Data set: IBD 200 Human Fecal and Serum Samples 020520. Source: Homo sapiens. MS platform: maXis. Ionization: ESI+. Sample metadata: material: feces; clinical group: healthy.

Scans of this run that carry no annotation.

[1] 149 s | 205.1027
50-100%: 115.0534	118.0643. 10-50%: 91.0545	117.0576	130.0648	132.0807	142.0647	143.0714	144.0802	146.0596.

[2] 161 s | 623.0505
50-100%: 540.0065. 10-50%: 393.9717	413.9775	415.9719	455.9870	475.9939	477.9900	558.0154. 0-10%: 331.9550	541.0101.

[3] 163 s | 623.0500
50-100%: 540.0050. 10-50%: 331.9529	393.9693	413.9770	415.9724	455.9857	475.9935	477.9891	541.0127	558.0155.

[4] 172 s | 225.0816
50-100%: 123.0432. 10-50%: 91.0553	95.0483	105.0702	115.0539	133.0606	161.0584. 0-10%: 116.0569	147.0423	149.0600.

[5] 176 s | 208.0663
50-100%: 116.0491	144.0435	162.0540. 10-50%: 89.0379	92.0490	106.0645	107.0481	134.0585. 0-10%: 91.0538	133.0531.

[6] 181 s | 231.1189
50-100%: 143.0727	158.0955. 10-50%: 117.0580	118.0644	130.0644	144.0766	146.0597	154.0663	157.0888	168.0810.

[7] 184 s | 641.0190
50-100%: 84.0462	602.0135. 10-50%: 622.0221.

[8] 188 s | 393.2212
50-100%: 120.0806	216.0868	240.0870. 10-50%: 86.0964	97.9922	128.0759	193.1606	202.0739	268.0832	300.1120.

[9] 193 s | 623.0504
50-100%: 540.0063. 10-50%: 331.9540	393.9702	415.9732	455.9883	475.9956	477.9889	541.0145	558.0187. 0-10%: 413.9759.

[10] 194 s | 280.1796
50-100%: 92.0492	108.0440	120.0803	124.0868. 10-50%: 95.0600	103.0524	107.0586	156.0105	186.0329	213.1112.

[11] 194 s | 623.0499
50-100%: 540.0052. 10-50%: 393.9706	413.9767	415.9730	455.9875	475.9933	477.9878	541.0088	558.0176. 0-10%: 331.9522.

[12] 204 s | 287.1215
50-100%: 172.0864	198.0665. 10-50%: 145.0749	158.0836	170.0699	173.1052	198.1023	200.0811	216.0756	243.0865.

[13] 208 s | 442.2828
50-100%: 206.1160. 10-50%: 107.0488	149.0595	205.1326	207.1208. 0-10%: 72.0792	208.1198	220.1331	277.1911	294.2209.

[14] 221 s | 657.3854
50-100%: 109.0271	123.0827	349.1608	353.1230	412.1836.

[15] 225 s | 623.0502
50-100%: 540.0060. 10-50%: 393.9704	413.9761	415.9722	455.9871	475.9940	477.9890	541.0087	558.0167. 0-10%: 331.9537.

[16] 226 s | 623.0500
50-100%: 540.0052. 10-50%: 393.9704	413.9758	415.9719	455.9857	475.9932	477.9892	541.0107	558.0161. 0-10%: 331.9544.

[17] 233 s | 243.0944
50-100%: 170.0706	172.0862	198.0662. 10-50%: 103.0537	104.0509	118.0649	130.0657	145.0755	157.0700	216.0768.

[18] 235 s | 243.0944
50-100%: 170.0705	172.0861	198.0655. 10-50%: 103.0531	104.0542	116.0487	118.0657	130.0649	145.0749	216.0773.

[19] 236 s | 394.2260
50-100%: 180.1017. 10-50%: 120.0792	124.0754. 0-10%: 86.0970	96.0807	181.1046	226.1210	271.1206	272.1173	303.1705.

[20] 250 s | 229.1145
50-100%: 159.0914	186.1014. 10-50%: 91.0537	103.0526	116.0472	132.0791	157.0746	171.0780	174.1001	201.1151.

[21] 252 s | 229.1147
50-100%: 159.0912	186.1012. 10-50%: 91.0540	116.0496	118.0643	132.0808	144.0666	157.0750	171.0782	174.1033.

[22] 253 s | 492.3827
50-100%: 474.3582. 10-50%: 128.0692	140.1060	475.3626. 0-10%: 156.1008	158.1185	476.3656.

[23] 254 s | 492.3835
50-100%: 474.3595. 10-50%: 128.0707	475.3654. 0-10%: 120.0793	156.0762	218.1510	281.9369	323.1455	334.1410	414.3396.

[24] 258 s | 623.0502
50-100%: 540.0058. 10-50%: 393.9716	413.9772	415.9728	455.9888	475.9926	477.9890	541.0095	558.0187. 0-10%: 351.9598.

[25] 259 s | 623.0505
50-100%: 540.0071. 10-50%: 393.9710	413.9761	455.9883	475.9942	477.9892	541.0085	558.0166. 0-10%: 331.9529	415.9671.

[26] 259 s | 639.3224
50-100%: 345.1440. 10-50%: 346.1487	470.2305. 0-10%: 229.1577	333.1572	347.1516	471.2302	514.2128	569.0908.

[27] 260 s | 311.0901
50-100%: 156.0761. 10-50%: 92.0488	108.0438	156.0108	157.0782	245.1025. 0-10%: 154.0605	155.0677	218.0230	230.0794.

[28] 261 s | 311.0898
50-100%: 92.0493	108.0438	156.0759. 10-50%: 141.0525	154.0607	156.0104	173.0570. 0-10%: 65.0382	157.0778	245.1022.

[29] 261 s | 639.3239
50-100%: 345.1458. 10-50%: 229.1581	346.1474	470.2314. 0-10%: 429.0504	471.2231	514.2265	515.2264.

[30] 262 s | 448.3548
50-100%: 430.3312. 10-50%: 128.0703	428.3149	431.3348. 0-10%: 100.0755	161.1314	273.2214	429.3196	432.3389.

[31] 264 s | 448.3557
50-100%: 430.3321. 10-50%: 128.0691	431.3353. 0-10%: 100.0756	161.1328	255.2071	273.2212	428.3155	432.3416.

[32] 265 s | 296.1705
50-100%: 124.0752. 10-50%: 110.0603	125.0830	136.0754	164.0714	212.1265	225.1376	285.1567. 0-10%: 126.0898	283.1427.

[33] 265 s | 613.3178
50-100%: 365.1482. 10-50%: 313.1532	366.1507	490.2306. 0-10%: 202.0816	321.1557	325.1534	343.1648	491.2389	569.3042.

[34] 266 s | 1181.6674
50-100%: 591.3149. 10-50%: 592.3177	593.3244. 0-10%: 155.0689.

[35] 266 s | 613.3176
50-100%: 365.1469. 10-50%: 313.1490	321.1567	325.1515	343.1647	366.1526	490.2341. 0-10%: 202.0843	367.1567	491.2351.

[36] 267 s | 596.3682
50-100%: 344.1700	345.1717. 10-50%: 343.1648	468.2450	469.2540	470.2590	593.3270. 0-10%: 346.1739	471.2669	594.3330.

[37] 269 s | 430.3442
50-100%: 128.0704. 10-50%: 100.0747	129.0730	161.1315	255.2119. 0-10%: 110.0574	119.0857	156.1055	273.2256	412.3257.

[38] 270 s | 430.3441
50-100%: 128.0695. 10-50%: 161.1307	255.2116. 0-10%: 100.0747	129.0731	140.1053	145.0993	147.1137	159.1165	273.2214.

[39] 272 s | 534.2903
50-100%: 411.2212	429.2321	447.2425	465.2513. 10-50%: 393.2105	430.2346	448.2464	466.2541	483.2609	511.2536.

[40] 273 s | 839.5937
50-100%: 431.2777. 10-50%: 429.2664	432.2783. 0-10%: 223.0956	430.2728.

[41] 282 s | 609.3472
50-100%: 180.1011. 10-50%: 181.1016	303.1699. 0-10%: 124.0747	164.0711	225.1289	304.1724	319.1820	330.1137	484.2442.

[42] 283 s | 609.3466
50-100%: 180.1004. 10-50%: 181.1043	303.1699. 0-10%: 124.0747	230.2066	304.1787	317.1469	345.1435	484.2422	609.3431.

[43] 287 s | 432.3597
50-100%: 414.3368. 10-50%: 112.0754	161.1326	415.3383. 0-10%: 84.0800	124.1124	135.1141	151.1203	273.2180	430.3291.

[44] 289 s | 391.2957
50-100%: 355.2628. 10-50%: 105.0692	107.0846	119.0849	133.1006	145.1015	147.1155	159.1159	161.1322	213.1633.

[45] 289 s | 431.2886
50-100%: 414.3366. 10-50%: 112.0759	145.1012	161.1300	213.1625	393.2065	415.3440	429.2404. 0-10%: 255.2118	416.3381.

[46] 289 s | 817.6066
50-100%: 355.2631	373.2731. 10-50%: 356.2661	374.2768. 0-10%: 337.2514	357.2721	391.2844.

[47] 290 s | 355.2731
50-100%: 105.0696	107.0848	119.0849	131.0847	133.0999	145.1009	147.1163	159.1154	185.1312	213.1635.

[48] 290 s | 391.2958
50-100%: 355.2621. 10-50%: 105.0686	107.0844	145.1003	147.1167	157.1002	159.1170	161.1317	199.1473	213.1636.

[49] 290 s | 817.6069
50-100%: 355.2624	373.2734. 10-50%: 356.2657	374.2743. 0-10%: 337.2519	357.2678	391.2841.

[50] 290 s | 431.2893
50-100%: 112.0753	414.3355. 10-50%: 123.0407	201.1608	261.1834	273.2203	393.2166	413.2704	415.3427	429.2281.

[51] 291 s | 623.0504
50-100%: 540.0052. 10-50%: 393.9705	413.9764	415.9718	455.9887	475.9929	477.9901	541.0040	558.0151. 0-10%: 331.9516.

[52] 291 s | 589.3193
50-100%: 464.2173	465.2216	466.2284. 10-50%: 299.1397	392.1984	406.2128	421.2382. 0-10%: 348.2081	447.2338	467.2356.

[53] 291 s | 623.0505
50-100%: 540.0061. 10-50%: 393.9718	415.9724	455.9858	475.9934	477.9902	541.0082	558.0156. 0-10%: 331.9539	413.9767.

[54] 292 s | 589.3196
50-100%: 464.2183	465.2240. 10-50%: 299.1414	348.2080	392.2001	406.2106	421.2357	466.2297. 0-10%: 301.1518	346.1922.

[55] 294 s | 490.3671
50-100%: 273.2213	430.3305. 10-50%: 161.1318	274.2255	383.2946	384.2974	412.3210	413.3268	431.3345	472.3405.

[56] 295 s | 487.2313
50-100%: 430.3311. 10-50%: 147.1157	161.1320	165.0903	255.2107	273.2210	383.2949	412.3199	431.3351	472.3405.

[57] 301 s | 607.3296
50-100%: 166.0855. 10-50%: 148.0752	149.0764	167.0889	180.1027	273.1591	291.1712	482.2267	483.2350. 0-10%: 303.1706.

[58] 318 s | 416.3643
50-100%: 161.1314	273.2201	398.3384. 10-50%: 114.0912	124.1128	126.1252	159.1161	255.2106	256.2123	399.3554.

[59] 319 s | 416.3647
50-100%: 161.1313	255.2105	273.2208	398.3430. 10-50%: 105.0699	126.1261	147.1155	159.1176	162.1374	399.3417.

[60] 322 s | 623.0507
50-100%: 540.0073. 10-50%: 393.9709	413.9772	415.9733	455.9869	475.9921	477.9884	541.0098	558.0176. 0-10%: 331.9512.
